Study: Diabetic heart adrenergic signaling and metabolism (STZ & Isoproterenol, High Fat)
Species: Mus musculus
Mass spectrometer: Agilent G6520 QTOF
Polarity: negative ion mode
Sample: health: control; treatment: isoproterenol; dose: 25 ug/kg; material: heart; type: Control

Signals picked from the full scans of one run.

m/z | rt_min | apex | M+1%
830.967 | 8.32 | 8.5e2 | -
273.993 | 8.32 | 8.3e2 | -
130.076 | 8.34 | 8.4e2 | -
410.110 | 8.35 | 2.1e3 | -
1065.022 | 8.35 | 1.6e3 | -
536.984 | 8.37 | 3.2e3 | -
940.004 | 8.37 | 2.0e3 | 27
398.003 | 8.37 | 1.1e3 | -
796.014 | 8.37 | 9.5e2 | 67
145.980 | 8.39 | 1.2e3 | -
391.270 | 8.39 | 9.9e2 | -
660.134 | 8.39 | 9.1e2 | -
933.998 | 8.39 | 8.5e2 | -
273.988 | 8.39 | 8.2e2 | -
303.216 | 8.39 | 8.1e2 | -
808.986 | 8.40 | 1.9e3 | -
192.054 | 8.40 | 1.7e3 | -
937.970 | 8.40 | 9.0e2 | -
914.514 | 8.42 | 1.2e3 | -
288.960 | 8.42 | 1.0e3 | -
787.006 | 8.44 | 1.9e3 | -
881.524 | 8.44 | 1.1e3 | -
538.981 | 8.44 | 9.5e2 | -
423.077 | 8.45 | 2.9e3 | 25
202.096 | 8.45 | 1.6e3 | -
204.054 | 8.45 | 1.4e3 | -
789.003 | 8.47 | 9.9e2 | -
273.993 | 8.47 | 9.1e2 | -
912.017 | 8.49 | 1.5e3 | -
1190.051 | 8.49 | 8.6e2 | -
647.024 | 8.50 | 2.2e3 | -
896.552 | 8.50 | 1.4e3 | -
1137.553 | 8.50 | 1.0e3 | -
958.206 | 8.50 | 1.0e3 | -
669.999 | 8.50 | 8.1e2 | -
341.071 | 8.52 | 1.0e3 | -
108.004 | 8.55 | 8.6e2 | -
721.474 | 8.55 | 8.6e2 | -
1146.563 | 8.57 | 8.7e2 | -
1082.576 | 8.59 | 2.8e3 | -
284.254 | 8.59 | 1.1e3 | -
1025.014 | 8.60 | 1.6e3 | -
1084.575 | 8.60 | 1.3e3 | 56
991.918 | 8.64 | 9.2e2 | -
999.881 | 8.67 | 1.3e3 | -
172.089 | 8.67 | 1.1e3 | -
873.505 | 8.69 | 1.8e3 | -
1001.882 | 8.69 | 1.4e3 | -
252.008 | 8.69 | 1.3e3 | -
936.571 | 8.69 | 1.1e3 | -
172.086 | 8.70 | 1.4e3 | -
1064.577 | 8.70 | 1.1e3 | -
1065.048 | 8.70 | 9.4e2 | -
1126.582 | 8.72 | 2.3e3 | 34
999.890 | 8.72 | 1.3e3 | -
502.029 | 8.74 | 4.2e3 | -
627.040 | 8.74 | 2.4e3 | -
1137.563 | 8.74 | 1.4e3 | -
628.036 | 8.75 | 2.0e3 | -
158.072 | 8.75 | 1.6e3 | -
1074.067 | 8.75 | 1.2e3 | -
1135.577 | 8.77 | 2.5e3 | 166
1064.077 | 8.77 | 1.5e3 | -
999.574 | 8.77 | 1.0e3 | 68
880.056 | 8.77 | 9.7e2 | -
1147.561 | 8.77 | 8.3e2 | -
1127.082 | 8.79 | 3.4e3 | 59
1199.082 | 8.79 | 3.2e3 | -
503.025 | 8.79 | 3.2e3 | -
1063.577 | 8.79 | 3.0e3 | -
1072.571 | 8.79 | 1.9e3 | -
872.503 | 8.80 | 3.2e3 | -
1190.076 | 8.80 | 1.3e3 | 42
253.005 | 8.80 | 8.9e2 | -
1135.076 | 8.82 | 3.5e3 | -
1189.090 | 8.82 | 3.0e3 | 80
136.883 | 8.82 | 9.1e2 | -
1127.586 | 8.84 | 9.3e2 | -
1063.078 | 8.85 | 3.4e3 | -
1198.083 | 8.85 | 3.2e3 | -
1073.072 | 8.85 | 1.3e3 | 176
1138.071 | 8.85 | 1.1e3 | -
879.058 | 8.87 | 1.8e3 | -
1074.567 | 8.87 | 1.4e3 | -
711.914 | 8.87 | 8.1e2 | -
1083.576 | 8.89 | 2.3e3 | -
1046.986 | 8.89 | 1.2e3 | -
1148.063 | 8.90 | 4.3e3 | -
121.021 | 8.90 | 1.2e3 | -
180.026 | 8.90 | 9.2e2 | -
889.496 | 8.92 | 1.1e3 | -
1146.560 | 8.92 | 1.1e3 | 96
284.254 | 8.94 | 9.9e2 | -
1149.064 | 8.95 | 1.9e3 | 54
913.505 | 8.97 | 2.5e3 | -
397.997 | 8.98 | 1.8e3 | -
887.489 | 9.00 | 4.2e3 | 52
1025.048 | 9.00 | 1.6e3 | -
851.462 | 9.00 | 1.1e3 | -
252.006 | 9.00 | 9.2e2 | -
274.983 | 9.02 | 8.1e2 | -
190.043 | 9.03 | 3.2e3 | -
1046.002 | 9.03 | 1.9e3 | 62
959.939 | 9.03 | 1.4e3 | -
721.473 | 9.03 | 9.3e2 | -
205.999 | 9.05 | 3.0e3 | -
914.506 | 9.05 | 1.4e3 | -
525.005 | 9.05 | 1.3e3 | -
265.036 | 9.05 | 1.1e3 | -
650.017 | 9.05 | 1.0e3 | -
129.039 | 9.05 | 8.7e2 | -
830.475 | 9.05 | 8.2e2 | -
797.504 | 9.07 | 1.0e3 | -
942.003 | 9.08 | 2.6e3 | -
273.988 | 9.08 | 1.4e3 | -
74.019 | 9.08 | 1.1e3 | -
285.086 | 9.08 | 8.7e2 | -
1190.028 | 9.10 | 3.0e3 | 34
265.032 | 9.10 | 1.2e3 | -
1047.018 | 9.10 | 9.7e2 | -
810.976 | 9.10 | 8.5e2 | -
176.029 | 9.12 | 4.0e3 | -
188.082 | 9.12 | 1.0e3 | -
1086.996 | 9.13 | 4.1e3 | 35
558.966 | 9.13 | 2.5e3 | -
441.113 | 9.13 | 1.6e3 | -
433.954 | 9.13 | 1.5e3 | -
117.049 | 9.13 | 1.2e3 | -
143.964 | 9.13 | 9.1e2 | -
961.987 | 9.15 | 4.3e3 | 29
163.989 | 9.15 | 4.3e3 | -
310.981 | 9.15 | 2.4e3 | -
292.971 | 9.15 | 1.9e3 | -
830.969 | 9.15 | 1.2e3 | -
274.985 | 9.15 | 8.1e2 | -
1108.979 | 9.17 | 3.2e3 | 26
1104.557 | 9.17 | 2.0e3 | 54
457.971 | 9.17 | 1.3e3 | -
280.221 | 9.17 | 1.2e3 | -
580.946 | 9.18 | 2.1e3 | 23
1130.960 | 9.18 | 1.9e3 | 35
158.072 | 9.18 | 1.6e3 | -
376.949 | 9.18 | 1.3e3 | -
727.941 | 9.18 | 1.2e3 | -
211.067 | 9.18 | 9.6e2 | -
938.957 | 9.18 | 8.6e2 | -
1152.942 | 9.20 | 1.5e3 | -
1154.942 | 9.20 | 1.0e3 | -
852.945 | 9.20 | 9.6e2 | -
874.927 | 9.20 | 9.4e2 | -
127.144 | 9.20 | 8.5e2 | -
1005.950 | 9.22 | 3.1e3 | 32
771.919 | 9.22 | 1.6e3 | -
145.980 | 9.22 | 1.6e3 | -
327.216 | 9.22 | 1.6e3 | -
880.010 | 9.22 | 1.4e3 | 33
622.930 | 9.23 | 3.6e3 | -
624.926 | 9.23 | 2.1e3 | -
937.970 | 9.23 | 1.7e3 | -
916.915 | 9.23 | 1.2e3 | -
227.187 | 9.23 | 1.0e3 | -
180.022 | 9.23 | 9.9e2 | -
598.473 | 9.23 | 8.3e2 | -
733.018 | 9.25 | 3.7e3 | 24
477.936 | 9.25 | 2.9e3 | -
461.018 | 9.25 | 2.9e3 | -
360.222 | 9.25 | 2.4e3 | 23
769.923 | 9.25 | 2.2e3 | -
129.033 | 9.25 | 1.5e3 | -
608.074 | 9.25 | 1.2e3 | -
918.914 | 9.25 | 1.1e3 | -
901.064 | 9.25 | 1.0e3 | -
321.069 | 9.27 | 3.7e3 | -
790.976 | 9.27 | 2.1e3 | -
129.038 | 9.27 | 1.6e3 | -
132.076 | 9.27 | 1.5e3 | -
533.895 | 9.27 | 1.5e3 | -
535.889 | 9.27 | 1.3e3 | -
308.015 | 9.27 | 1.1e3 | -
615.052 | 9.27 | 1.1e3 | -
547.069 | 9.27 | 8.6e2 | -
680.893 | 9.27 | 8.4e2 | -
643.983 | 9.28 | 3.8e3 | -
461.087 | 9.28 | 2.6e3 | -
754.071 | 9.28 | 2.2e3 | 29
554.949 | 9.28 | 2.1e3 | -
468.061 | 9.28 | 1.9e3 | -
812.030 | 9.28 | 1.8e3 | 37
132.078 | 9.28 | 1.4e3 | -
629.064 | 9.28 | 1.4e3 | -
535.896 | 9.28 | 1.4e3 | -
286.086 | 9.28 | 1.3e3 | -
703.936 | 9.28 | 1.2e3 | -
682.890 | 9.28 | 9.9e2 | -
1015.521 | 9.28 | 9.1e2 | -
476.946 | 9.28 | 8.9e2 | -
938.972 | 9.28 | 8.4e2 | -
476.050 | 9.28 | 8.3e2 | -
351.997 | 9.30 | 4.3e3 | -
665.039 | 9.30 | 3.5e3 | 26
